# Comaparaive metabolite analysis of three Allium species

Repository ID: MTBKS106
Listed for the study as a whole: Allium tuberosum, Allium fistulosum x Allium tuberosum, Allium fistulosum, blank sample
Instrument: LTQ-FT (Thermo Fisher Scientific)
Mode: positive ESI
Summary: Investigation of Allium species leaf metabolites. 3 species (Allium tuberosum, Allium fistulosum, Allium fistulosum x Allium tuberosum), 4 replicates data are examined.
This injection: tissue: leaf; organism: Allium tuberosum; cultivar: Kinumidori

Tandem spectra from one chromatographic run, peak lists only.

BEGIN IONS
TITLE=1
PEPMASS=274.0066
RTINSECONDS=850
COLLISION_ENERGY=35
153.137 21
189.223 15
210.069 15
217.108 32
228.092 68
233.020 24
245.306 19
245.924 26
255.207 73
256.103 100
257.166 16
258.976 10
264.912 77
267.256 20
END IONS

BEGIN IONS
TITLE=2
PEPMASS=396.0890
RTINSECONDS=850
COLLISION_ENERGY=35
160.073 5
177.030 27
208.927 4
265.070 10
266.102 15
267.051 35
306.014 100
355.010 4
END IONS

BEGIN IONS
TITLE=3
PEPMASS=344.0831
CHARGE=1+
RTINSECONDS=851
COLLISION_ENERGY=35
103.092 4
148.991 46
159.971 4
161.028 3
178.055 66
179.039 100
END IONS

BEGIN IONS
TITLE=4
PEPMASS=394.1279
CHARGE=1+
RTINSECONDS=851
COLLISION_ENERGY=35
162.165 4
229.983 6
247.244 5
248.065 10
265.062 100
319.039 4
END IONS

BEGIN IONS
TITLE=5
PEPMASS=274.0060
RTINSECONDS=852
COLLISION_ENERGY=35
140.187 9
203.112 25
210.177 13
212.070 17
213.069 10
228.056 100
229.859 14
232.977 20
244.025 10
250.277 23
255.171 46
256.079 36
259.134 15
264.726 18
END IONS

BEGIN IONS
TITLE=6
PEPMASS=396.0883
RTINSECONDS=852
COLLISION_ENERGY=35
160.046 3
177.044 27
265.061 8
266.178 17
267.091 28
306.027 100
END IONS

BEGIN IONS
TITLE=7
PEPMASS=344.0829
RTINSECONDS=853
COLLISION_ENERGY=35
103.079 5
149.045 52
160.036 4
161.144 5
178.071 71
179.029 100
END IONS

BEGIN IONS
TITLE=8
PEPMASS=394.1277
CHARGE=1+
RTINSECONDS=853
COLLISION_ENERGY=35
162.094 3
230.063 6
247.249 5
248.128 10
265.051 100
319.059 4
END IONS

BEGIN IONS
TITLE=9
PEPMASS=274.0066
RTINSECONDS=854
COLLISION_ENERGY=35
157.088 60
189.049 24
199.218 29
210.049 24
212.227 24
228.141 58
229.859 40
231.941 26
233.045 21
246.149 55
250.841 85
255.193 77
256.035 100
259.098 21
END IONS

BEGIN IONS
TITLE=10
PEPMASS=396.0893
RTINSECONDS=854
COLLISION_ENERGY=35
160.072 4
176.996 26
208.968 4
265.076 5
266.154 9
267.149 20
306.016 100
END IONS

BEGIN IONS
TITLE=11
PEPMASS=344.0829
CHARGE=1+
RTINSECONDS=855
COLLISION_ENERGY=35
103.116 5
149.048 51
160.154 6
161.075 3
178.075 74
179.036 100
END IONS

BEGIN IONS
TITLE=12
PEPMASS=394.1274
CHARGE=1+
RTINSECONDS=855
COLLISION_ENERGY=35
162.127 4
230.015 5
247.241 5
248.158 12
265.075 100
319.165 5
END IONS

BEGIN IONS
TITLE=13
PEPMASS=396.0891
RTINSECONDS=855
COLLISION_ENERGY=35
160.041 4
177.030 25
209.004 5
266.269 4
267.036 17
306.023 100
355.084 4
END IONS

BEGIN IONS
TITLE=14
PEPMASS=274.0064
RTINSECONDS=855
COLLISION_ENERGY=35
163.107 19
202.161 16
203.182 20
210.073 25
217.172 22
227.145 22
228.234 31
229.991 40
231.844 17
233.023 35
246.080 38
255.160 55
256.250 100
257.191 14
END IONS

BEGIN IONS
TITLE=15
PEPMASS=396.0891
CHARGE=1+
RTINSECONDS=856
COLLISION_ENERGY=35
177.090 23
209.070 3
266.170 4
267.113 15
306.099 100
355.083 3
END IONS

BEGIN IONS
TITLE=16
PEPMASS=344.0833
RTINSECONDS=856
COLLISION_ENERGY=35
103.041 5
149.076 46
160.059 4
178.099 63
179.015 100
END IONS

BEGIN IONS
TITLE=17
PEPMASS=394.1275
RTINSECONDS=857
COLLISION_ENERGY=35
162.177 4
229.970 7
247.173 4
248.130 14
265.099 100
319.156 4
END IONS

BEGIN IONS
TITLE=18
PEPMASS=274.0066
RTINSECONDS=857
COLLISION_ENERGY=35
175.135 16
185.031 35
201.144 13
210.204 16
211.958 11
217.160 23
228.089 37
233.013 57
239.262 13
246.085 52
254.162 16
255.938 100
257.057 39
259.151 10
END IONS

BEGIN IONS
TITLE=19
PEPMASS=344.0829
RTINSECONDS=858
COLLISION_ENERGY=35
103.135 5
149.032 48
160.145 4
178.064 67
179.053 100
END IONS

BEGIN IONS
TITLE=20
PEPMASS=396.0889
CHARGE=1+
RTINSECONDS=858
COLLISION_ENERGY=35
159.997 4
177.145 25
209.043 3
267.150 13
306.095 100
355.139 3
END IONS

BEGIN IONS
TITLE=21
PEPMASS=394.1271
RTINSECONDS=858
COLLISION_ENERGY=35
162.148 4
229.898 6
247.182 4
248.036 13
265.091 100
319.231 4
END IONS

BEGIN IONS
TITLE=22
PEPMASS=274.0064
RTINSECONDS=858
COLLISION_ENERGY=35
185.070 29
202.969 19
209.962 15
217.064 25
228.139 36
230.240 25
232.966 36
240.848 13
244.271 16
246.074 44
250.908 32
256.151 100
257.089 50
258.111 14
END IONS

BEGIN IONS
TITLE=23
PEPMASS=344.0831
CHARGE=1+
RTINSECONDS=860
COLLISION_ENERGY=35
103.092 5
149.054 50
160.081 5
178.106 63
179.055 100
END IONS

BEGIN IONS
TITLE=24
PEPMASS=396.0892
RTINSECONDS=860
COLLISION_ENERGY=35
159.995 4
177.041 26
208.944 3
265.078 5
266.156 7
267.039 24
306.085 100
END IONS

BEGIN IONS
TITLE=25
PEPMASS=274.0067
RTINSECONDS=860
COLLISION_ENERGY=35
185.031 38
189.132 27
199.246 19
210.082 17
213.270 11
228.056 16
232.019 23
233.051 43
237.837 16
246.080 57
255.126 60
256.112 100
257.032 36
258.861 21
END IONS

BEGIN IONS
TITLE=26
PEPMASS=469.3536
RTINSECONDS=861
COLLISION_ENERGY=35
289.263 9
307.003 14
340.204 9
352.954 10
363.053 15
379.059 9
380.377 11
423.237 11
427.996 11
432.971 15
451.019 100
451.904 9
452.740 11
459.944 14
END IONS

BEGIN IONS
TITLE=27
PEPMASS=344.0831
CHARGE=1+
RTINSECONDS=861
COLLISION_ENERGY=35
103.096 6
149.029 51
160.061 6
161.159 4
178.095 66
179.004 100
END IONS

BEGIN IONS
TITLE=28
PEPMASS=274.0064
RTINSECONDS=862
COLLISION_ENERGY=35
129.086 15
175.016 20
202.107 19
228.194 25
230.057 31
233.089 30
245.216 33
246.063 52
247.967 16
250.753 36
255.094 36
256.117 100
257.061 30
264.855 21
END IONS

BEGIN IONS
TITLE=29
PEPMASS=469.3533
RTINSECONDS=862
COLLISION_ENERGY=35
265.185 17
307.295 7
335.160 11
348.333 7
351.070 14
363.144 8
405.266 11
423.014 13
425.215 12
428.364 13
432.889 8
433.925 9
451.074 100
460.500 8
END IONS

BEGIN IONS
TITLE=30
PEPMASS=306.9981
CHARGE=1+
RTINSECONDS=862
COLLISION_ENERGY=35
130.147 16
244.210 3
261.069 6
263.142 4
265.854 100
279.076 3
289.139 16
END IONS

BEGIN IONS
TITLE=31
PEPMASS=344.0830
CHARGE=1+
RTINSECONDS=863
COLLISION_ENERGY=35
103.076 5
148.992 45
160.025 4
161.075 3
178.084 60
179.053 100
END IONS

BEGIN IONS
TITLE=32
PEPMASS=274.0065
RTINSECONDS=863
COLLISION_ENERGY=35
167.198 13
185.229 13
201.158 14
202.027 16
228.065 44
233.021 28
237.931 13
245.866 26
249.813 17
251.020 13
255.189 66
256.058 100
257.134 41
264.299 17
END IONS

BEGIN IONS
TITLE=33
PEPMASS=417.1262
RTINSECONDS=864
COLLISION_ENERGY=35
199.146 8
217.088 15
251.120 11
264.095 13
274.108 6
296.117 9
320.103 100
348.014 9
370.017 7
371.140 21
372.111 98
388.022 6
399.038 44
400.107 97
END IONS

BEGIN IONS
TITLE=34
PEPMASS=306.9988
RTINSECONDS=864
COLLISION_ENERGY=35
130.142 16
144.113 4
261.117 7
266.022 100
279.976 3
289.226 9
END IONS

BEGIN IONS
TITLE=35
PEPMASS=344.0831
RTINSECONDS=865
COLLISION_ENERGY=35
103.134 4
149.096 43
160.031 5
178.047 55
179.091 100
END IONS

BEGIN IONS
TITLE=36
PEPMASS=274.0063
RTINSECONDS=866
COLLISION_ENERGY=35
163.212 10
185.092 16
210.004 13
217.254 17
230.036 14
231.179 10
232.201 21
233.022 25
235.136 15
238.234 18
246.174 39
254.987 26
256.001 100
257.173 58
END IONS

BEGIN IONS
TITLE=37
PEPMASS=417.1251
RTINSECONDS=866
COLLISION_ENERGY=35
199.158 9
217.039 13
251.105 8
257.134 7
264.216 14
296.178 9
320.025 95
348.040 8
370.298 6
371.090 16
372.108 100
388.213 6
399.110 43
400.202 85
END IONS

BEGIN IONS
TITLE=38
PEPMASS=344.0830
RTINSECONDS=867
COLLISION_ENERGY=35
103.046 5
148.994 47
160.187 6
178.088 62
179.043 100
END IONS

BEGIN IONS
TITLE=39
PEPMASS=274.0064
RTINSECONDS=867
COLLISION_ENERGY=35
175.161 15
184.945 33
202.129 18
217.184 28
227.920 54
229.018 16
230.207 19
232.061 27
232.992 23
239.055 14
245.984 71
256.121 100
257.049 42
265.085 15
END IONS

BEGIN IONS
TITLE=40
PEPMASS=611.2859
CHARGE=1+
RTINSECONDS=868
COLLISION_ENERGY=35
195.028 14
196.113 6
366.289 12
369.182 10
397.263 42
398.274 100
399.255 13
436.348 7
437.205 12
448.203 37
449.222 91
450.332 20
578.239 29
579.296 8
END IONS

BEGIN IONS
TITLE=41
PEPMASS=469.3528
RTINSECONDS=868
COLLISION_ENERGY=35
351.117 14
363.074 11
396.816 11
405.320 24
408.280 13
409.079 12
423.021 19
427.507 17
428.741 14
432.029 10
436.982 13
451.083 100
453.113 17
458.728 13
END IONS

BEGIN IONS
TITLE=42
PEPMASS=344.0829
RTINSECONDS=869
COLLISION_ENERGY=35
102.990 4
130.041 3
149.011 50
160.095 5
178.072 71
179.108 100
END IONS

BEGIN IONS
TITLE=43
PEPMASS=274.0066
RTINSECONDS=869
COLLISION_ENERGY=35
169.047 17
203.065 12
210.072 13
217.217 12
227.797 30
230.085 11
232.052 14
233.019 15
246.064 15
255.260 34
256.020 100
257.039 43
259.176 12
264.747 18
END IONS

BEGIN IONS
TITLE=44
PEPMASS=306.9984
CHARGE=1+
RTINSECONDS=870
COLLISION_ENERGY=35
130.155 18
260.274 3
261.199 7
265.892 100
283.180 4
289.002 16
298.061 4
298.723 12
END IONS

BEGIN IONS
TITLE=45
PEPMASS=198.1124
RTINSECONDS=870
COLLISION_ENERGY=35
181.120 100
END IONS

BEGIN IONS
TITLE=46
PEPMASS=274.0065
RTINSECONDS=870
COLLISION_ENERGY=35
129.122 12
149.198 12
185.186 10
201.217 10
202.237 12
203.105 15
210.023 11
215.884 9
230.207 19
233.084 20
245.969 28
256.146 100
257.169 40
264.858 17
END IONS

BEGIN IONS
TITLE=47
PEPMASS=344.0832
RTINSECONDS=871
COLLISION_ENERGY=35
103.069 5
130.171 4
149.064 50
160.144 5
178.080 67
179.047 100
326.139 3
END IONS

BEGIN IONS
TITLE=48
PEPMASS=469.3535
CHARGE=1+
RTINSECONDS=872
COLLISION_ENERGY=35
251.883 12
307.120 30
351.071 15
367.741 16
404.951 19
422.934 26
427.956 13
432.923 12
438.913 13
451.038 100
452.228 25
453.102 21
457.334 17
459.504 16
END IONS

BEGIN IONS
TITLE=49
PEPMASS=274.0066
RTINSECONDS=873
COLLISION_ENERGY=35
123.099 10
135.158 14
168.169 10
185.131 31
193.101 10
216.100 9
228.202 25
230.186 22
233.034 31
246.026 38
247.147 26
255.293 74
256.218 100
257.041 64
END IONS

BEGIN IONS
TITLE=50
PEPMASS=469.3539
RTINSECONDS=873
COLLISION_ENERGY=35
307.188 69
321.085 21
351.138 72
353.043 36
363.224 25
378.883 51
405.104 70
405.737 20
410.853 24
423.067 41
425.094 31
451.177 100
452.113 24
452.813 21
END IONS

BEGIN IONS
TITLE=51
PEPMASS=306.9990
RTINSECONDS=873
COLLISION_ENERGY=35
130.069 16
132.159 21
261.105 9
265.943 100
289.025 24
297.875 5
END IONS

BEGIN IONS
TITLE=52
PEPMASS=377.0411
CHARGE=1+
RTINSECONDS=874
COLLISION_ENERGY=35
308.090 36
309.027 100
END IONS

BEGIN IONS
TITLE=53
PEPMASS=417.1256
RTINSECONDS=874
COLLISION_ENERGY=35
199.078 8
217.177 14
251.096 9
257.062 6
264.239 10
274.027 5
296.178 9
320.169 94
348.088 9
371.116 17
372.141 100
388.080 7
399.067 44
400.095 83
END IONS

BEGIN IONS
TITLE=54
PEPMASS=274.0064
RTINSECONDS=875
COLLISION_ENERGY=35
167.182 19
184.929 43
201.009 18
210.142 41
217.140 19
227.868 33
229.223 17
230.215 21
233.010 33
244.779 20
245.999 62
255.191 19
256.013 93
257.132 100
END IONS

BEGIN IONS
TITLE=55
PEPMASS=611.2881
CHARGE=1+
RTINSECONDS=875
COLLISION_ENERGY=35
195.046 15
236.101 6
366.279 9
369.216 14
397.262 43
398.267 90
399.234 24
436.204 8
437.181 10
448.232 41
449.238 100
450.259 24
578.203 28
579.276 11
END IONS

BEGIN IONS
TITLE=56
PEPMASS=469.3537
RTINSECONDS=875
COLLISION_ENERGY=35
289.271 21
296.236 17
307.156 25
336.980 18
351.105 61
363.184 32
405.163 28
423.088 33
426.350 17
427.810 19
433.144 16
451.144 100
452.116 21
460.382 23
END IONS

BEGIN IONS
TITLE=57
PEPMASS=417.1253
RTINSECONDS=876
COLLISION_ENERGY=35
199.154 7
217.123 10
251.029 8
257.134 8
264.209 10
273.952 6
296.019 6
320.057 89
348.130 10
371.076 17
372.090 100
388.083 5
399.165 45
400.156 82
END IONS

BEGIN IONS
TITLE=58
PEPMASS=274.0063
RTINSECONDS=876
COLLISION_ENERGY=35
159.197 11
185.232 25
212.140 14
214.168 11
218.158 15
219.050 10
228.046 21
230.215 21
231.291 25
233.114 13
246.140 20
255.288 39
256.196 100
257.046 28
END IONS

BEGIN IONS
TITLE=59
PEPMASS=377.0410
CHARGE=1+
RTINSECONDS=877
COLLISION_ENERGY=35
308.000 34
309.072 100
END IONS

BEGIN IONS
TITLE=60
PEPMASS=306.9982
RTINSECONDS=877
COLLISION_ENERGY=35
130.113 22
132.081 62
144.160 3
261.198 7
265.876 100
279.133 6
283.073 5
283.875 6
288.336 4
289.089 41
END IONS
